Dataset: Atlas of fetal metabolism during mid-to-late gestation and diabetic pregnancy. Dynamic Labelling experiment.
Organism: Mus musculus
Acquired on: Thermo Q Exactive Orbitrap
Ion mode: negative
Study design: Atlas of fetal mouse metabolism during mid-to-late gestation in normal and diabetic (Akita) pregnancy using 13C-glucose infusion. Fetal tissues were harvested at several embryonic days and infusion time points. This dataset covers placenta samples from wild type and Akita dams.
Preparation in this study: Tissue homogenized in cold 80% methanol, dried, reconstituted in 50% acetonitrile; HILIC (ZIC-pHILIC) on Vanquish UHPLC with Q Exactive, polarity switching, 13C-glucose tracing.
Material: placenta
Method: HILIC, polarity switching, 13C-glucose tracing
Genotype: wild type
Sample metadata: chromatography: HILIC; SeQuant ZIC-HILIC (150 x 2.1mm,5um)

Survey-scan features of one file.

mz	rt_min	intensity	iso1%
423.984	6.83	2.0e5	-
275.053	6.83	1.9e5	-
239.076	6.83	1.9e5	-
236.113	6.83	1.6e5	-
131.053	6.83	1.5e5	-
209.029	6.83	1.0e5	-
320.091	6.83	9.9e4	-
110.060	6.83	9.5e4	-
302.085	6.83	8.1e4	-
123.901	6.83	7.6e4	-
277.050	6.83	7.4e4	-
188.092	6.83	5.6e4	-
421.027	6.83	5.5e4	-
491.191	6.83	4.5e4	-
136.990	6.83	4.3e4	-
152.034	6.83	3.9e4	-
261.067	6.83	3.9e4	-
164.954	6.83	2.2e4	-
221.066	6.83	2.0e4	-
72.008	6.88	2.2e5	-
140.070	6.88	2.2e5	-
329.138	6.88	2.0e5	-
189.087	6.88	1.8e5	-
427.125	6.88	1.7e5	23
307.094	6.88	1.7e5	-
132.029	6.88	1.4e5	-
200.053	6.88	1.3e5	-
265.147	6.88	1.1e5	-
212.053	6.88	1.0e5	-
468.151	6.88	1.0e5	-
285.120	6.88	1.0e5	-
191.066	6.88	1.0e5	-
211.082	6.88	1.0e5	-
274.177	6.88	9.7e4	-
116.034	6.88	9.4e4	-
312.119	6.88	9.2e4	-
176.008	6.88	9.0e4	-
300.001	6.88	8.2e4	-
158.042	6.88	8.0e4	-
215.055	6.88	7.7e4	-
310.077	6.88	7.5e4	-
430.155	6.88	7.3e4	-
572.078	6.88	7.1e4	-
292.016	6.88	6.9e4	-
189.003	6.88	6.8e4	-
433.145	6.88	5.8e4	-
188.055	6.88	4.5e4	-
426.129	6.88	4.3e4	-
158.081	6.88	3.6e4	-
291.199	6.88	3.0e4	-
100.039	6.88	3.0e4	-
115.919	6.88	2.5e4	-
461.158	6.88	2.3e4	-
170.045	6.94	2.2e5	-
228.063	6.94	1.9e5	-
298.028	6.94	1.7e5	-
245.113	6.94	1.6e5	-
198.060	6.94	1.5e5	-
119.034	6.94	1.4e5	-
496.146	6.94	1.4e5	-
263.088	6.94	1.3e5	-
146.044	6.94	1.2e5	-
330.080	6.94	1.1e5	-
386.109	6.94	9.9e4	-
388.124	6.94	9.3e4	-
311.108	6.94	8.9e4	-
216.050	6.94	8.3e4	-
220.082	6.94	6.1e4	-
396.094	6.94	3.4e4	-
269.102	6.94	2.3e4	-
211.000	6.99	2.1e5	-
201.070	6.99	2.0e5	-
367.026	6.99	1.1e5	-
360.010	6.99	9.0e4	-
282.033	6.99	8.9e4	-
336.167	6.99	5.3e4	-
220.039	6.99	4.9e4	-
463.092	6.99	4.5e4	-
172.060	6.99	4.3e4	-
159.029	6.99	3.7e4	-
166.061	6.99	3.2e4	-
140.985	6.99	2.8e4	-
358.125	6.99	2.4e4	-
172.991	6.99	2.2e4	-
316.114	7.04	2.1e5	-
85.028	7.04	1.9e5	-
155.058	7.04	1.7e5	-
185.075	7.04	1.7e5	-
118.040	7.04	1.6e5	-
334.125	7.04	1.4e5	-
136.050	7.04	1.4e5	-
196.071	7.04	1.4e5	-
179.996	7.04	1.3e5	-
218.042	7.04	1.3e5	-
143.034	7.04	1.3e5	-
267.071	7.04	1.2e5	-
289.049	7.04	1.2e5	-
182.021	7.04	1.1e5	-
353.088	7.04	1.1e5	-
198.007	7.04	1.0e5	-
292.103	7.04	9.7e4	-
347.074	7.04	9.4e4	-
217.118	7.04	9.1e4	-
220.048	7.04	6.0e4	-
445.081	7.04	5.8e4	-
219.036	7.04	4.8e4	-
105.036	7.04	4.8e4	-
95.012	7.04	4.3e4	-
258.028	7.04	3.6e4	-
205.051	7.04	3.5e4	-
149.054	7.04	3.0e4	-
200.996	7.09	2.1e5	-
161.044	7.09	1.9e5	13
71.012	7.09	1.7e5	-
328.116	7.09	1.6e5	18
260.070	7.09	1.6e5	-
192.987	7.09	1.4e5	-
547.167	7.09	1.2e5	-
411.164	7.09	1.2e5	-
553.187	7.09	1.1e5	-
310.125	7.09	1.1e5	-
341.149	7.09	9.9e4	-
376.134	7.09	9.6e4	-
157.006	7.09	7.5e4	-
176.055	7.09	7.2e4	-
240.017	7.09	6.4e4	-
378.149	7.09	5.0e4	-
259.104	7.09	4.9e4	-
436.158	7.09	4.2e4	-
148.032	7.09	3.3e4	-
123.047	7.09	3.2e4	-
158.125	7.09	2.4e4	-
78.957	7.14	2.1e5	-
299.100	7.14	2.0e5	-
327.086	7.14	1.8e5	-
323.078	7.14	1.4e5	-
256.049	7.14	1.2e5	-
125.000	7.14	1.2e5	-
159.065	7.14	9.2e4	-
213.016	7.14	6.8e4	-
456.085	7.14	6.8e4	-
382.047	7.14	5.7e4	-
187.060	7.14	5.3e4	-
441.128	7.14	4.9e4	-
184.060	7.14	4.9e4	-
329.098	7.14	4.5e4	-
103.998	7.14	3.1e4	-
281.150	7.14	2.7e4	-
505.105	7.20	1.5e5	-
302.100	7.20	1.3e5	-
379.068	7.20	1.1e5	-
310.090	7.20	9.3e4	-
162.956	7.20	8.6e4	-
131.033	7.20	7.1e4	-
294.028	7.20	6.1e4	-
298.023	7.20	5.9e4	-
507.148	7.20	4.7e4	-
397.078	7.20	3.8e4	-
385.088	7.20	3.4e4	-
378.071	7.20	3.4e4	-
98.006	7.24	2.1e5	-
630.119	7.24	1.8e5	-
756.153	7.24	1.8e5	-
353.095	7.24	1.6e5	-
881.166	7.24	1.4e5	-
316.033	7.24	1.4e5	-
343.081	7.24	1.0e5	-
755.132	7.24	9.3e4	-
364.091	7.24	8.7e4	-
228.080	7.24	7.6e4	-
81.951	7.24	6.2e4	-
435.172	7.24	4.3e4	-
77.968	7.24	3.1e4	-
97.028	7.24	2.3e4	-
999.107	7.29	1.9e5	-
369.093	7.29	1.8e5	-
876.090	7.29	1.7e5	-
362.077	7.29	1.6e5	-
626.060	7.29	1.2e5	-
163.998	7.29	1.1e5	-
254.033	7.29	4.8e4	-
137.023	7.29	4.4e4	-
492.119	7.29	3.3e4	-
108.020	7.29	2.4e4	-
396.017	7.35	1.7e5	-
771.060	7.35	1.7e5	-
896.075	7.35	1.1e5	-
272.044	7.35	8.2e4	-
253.056	7.35	5.8e4	-
108.011	7.40	2.2e5	-
286.977	7.40	1.7e5	-
568.153	7.40	1.5e5	24
356.975	7.40	1.5e5	-
436.111	7.40	1.4e5	-
278.998	7.40	1.2e5	-
585.123	7.40	1.0e5	-
395.078	7.40	9.7e4	-
401.945	7.40	9.3e4	-
247.031	7.40	8.8e4	-
318.075	7.40	4.9e4	-
